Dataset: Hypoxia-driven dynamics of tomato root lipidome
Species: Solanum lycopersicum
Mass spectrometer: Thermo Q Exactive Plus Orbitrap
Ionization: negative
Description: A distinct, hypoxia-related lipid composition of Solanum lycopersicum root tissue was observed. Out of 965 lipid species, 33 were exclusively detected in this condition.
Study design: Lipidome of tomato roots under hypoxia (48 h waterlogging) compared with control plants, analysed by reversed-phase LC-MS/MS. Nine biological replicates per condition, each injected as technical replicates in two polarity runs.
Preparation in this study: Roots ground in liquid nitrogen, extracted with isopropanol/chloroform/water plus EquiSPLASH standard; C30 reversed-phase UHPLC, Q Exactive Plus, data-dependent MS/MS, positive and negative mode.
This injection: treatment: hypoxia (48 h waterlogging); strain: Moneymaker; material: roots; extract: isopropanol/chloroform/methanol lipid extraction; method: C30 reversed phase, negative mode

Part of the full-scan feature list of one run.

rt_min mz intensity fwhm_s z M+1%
13.71 101.9324 5.1e5 22 1 5
13.71 189.9204 5.0e5 24 - -
13.71 142.9279 4.9e5 24 - -
13.71 130.9278 3.1e5 21 - -
13.71 259.9008 2.6e5 16 - -
13.71 160.9174 1.9e5 22 - -
13.71 303.8986 1.9e5 18 1 18
13.71 226.9782 1.7e5 21 - -
13.71 134.9207 1.6e5 27 - -
13.71 341.8575 1.4e5 21 - -
13.71 201.8585 1.4e5 16 - -
13.71 102.9306 1.4e5 21 - -
13.71 162.8925 1.3e5 27 - -
13.71 213.9103 1.3e5 19 - -
13.71 597.1891 1.2e5 14 1 56
13.71 173.9254 1.1e5 37 - -
13.71 128.9273 1.0e5 22 - -
13.71 160.9901 1.0e5 19 - -
13.71 101.9400 9.4e4 25 - -
13.71 437.2060 8.9e4 22 1 32
13.71 160.9345 8.8e4 15 - -
13.71 333.8561 7.7e4 19 - -
13.71 164.8945 7.6e4 18 - -
13.71 407.1688 7.4e4 19 - -
13.71 260.8993 7.2e4 16 - -
13.71 156.8939 7.2e4 47 - -
13.71 119.9230 6.8e4 24 - -
13.71 152.0343 6.6e4 71 - -
13.71 180.9727 6.0e4 26 - -
13.71 157.9000 5.8e4 22 - -
13.71 146.9379 5.5e4 44 - -
13.71 228.9056 5.5e4 23 - -
13.74 342.8551 1.2e5 24 - -
13.74 115.9237 1.2e5 25 - -
13.74 115.9595 1.1e5 21 - -
13.74 334.8549 7.8e4 19 - -
13.74 198.8638 6.9e4 16 - -
13.74 330.8572 6.8e4 19 - -
13.74 115.9406 6.5e4 22 - -
13.74 144.9281 5.8e4 13 - -
13.74 116.9315 5.8e4 21 - -
13.74 190.9205 5.8e4 22 - -
13.77 643.1789 2.4e5 21 1 46
13.77 158.9090 1.1e5 30 - -
13.77 115.8786 9.6e4 32 - -
13.77 819.5304 9.6e4 11 1 60
13.77 112.9978 7.3e4 18 - -
13.77 433.3689 6.4e4 24 - -
13.77 340.8596 5.5e4 19 - -
13.77 144.8650 5.3e4 30 - -
13.79 112.9807 1.3e5 12 - -
13.79 774.5734 1.1e5 15 1 71
13.82 764.5461 2.9e5 12 - -
13.88 765.5495 1.3e5 12 1 26
13.89 742.5392 9.8e4 6 - -
13.89 950.4904 7.6e4 16 - -
13.89 916.5389 5.7e4 15 - -
13.89 870.5488 5.3e4 15 - -
13.91 951.4907 1.2e5 16 - -
13.92 756.5189 2.2e5 15 1 37
13.99 592.4353 8.7e4 16 - -
14.00 952.4915 7.5e4 15 - -
14.07 688.4925 5.4e5 14 1 28
14.07 891.5453 1.1e5 7 1 53
14.07 770.5353 7.7e4 15 1 36
14.07 767.5315 7.1e4 8 - -
14.09 937.5352 6.3e4 7 1 58
14.09 797.5421 6.1e4 11 1 56
14.09 106.9591 5.6e4 6 - -
14.11 106.8476 1.0e5 9 - -
14.16 717.4719 3.0e5 24 - -
14.16 673.4726 2.0e5 26 1 17
14.16 743.4870 1.1e5 12 1 42
14.16 158.9670 5.8e4 23 - -
14.19 790.5610 4.8e5 14 1 44
14.19 840.5767 1.0e5 12 1 61
14.19 113.0239 8.4e4 8 - -
14.19 592.5288 6.6e4 14 1 51
14.22 397.3689 4.0e5 12 1 31
14.22 112.9977 7.1e4 23 - -
14.24 642.5205 1.9e5 12 - -
14.24 529.5319 1.8e5 14 1 48
14.24 812.5454 1.6e5 16 1 45
14.24 688.5115 1.1e5 10 - -
14.24 565.5100 1.0e5 14 1 44
14.24 111.0074 5.8e4 36 - -
14.27 600.5213 2.3e5 13 1 41
14.27 687.5221 9.2e4 16 - -
14.29 987.6265 2.1e5 13 1 64
14.29 668.5091 7.1e4 13 - -
14.29 145.9256 5.9e4 26 - -
14.29 735.5190 5.6e4 13 - -
14.32 146.9225 3.4e5 91 - -
14.32 718.4754 1.4e5 25 1 23
14.32 786.5734 1.2e5 10 1 58
14.32 115.9237 7.9e4 15 - -
14.32 158.9106 6.9e4 37 - -
14.32 118.9315 6.8e4 18 - -
14.32 115.8797 6.2e4 33 - -
14.32 213.9104 5.6e4 18 - -
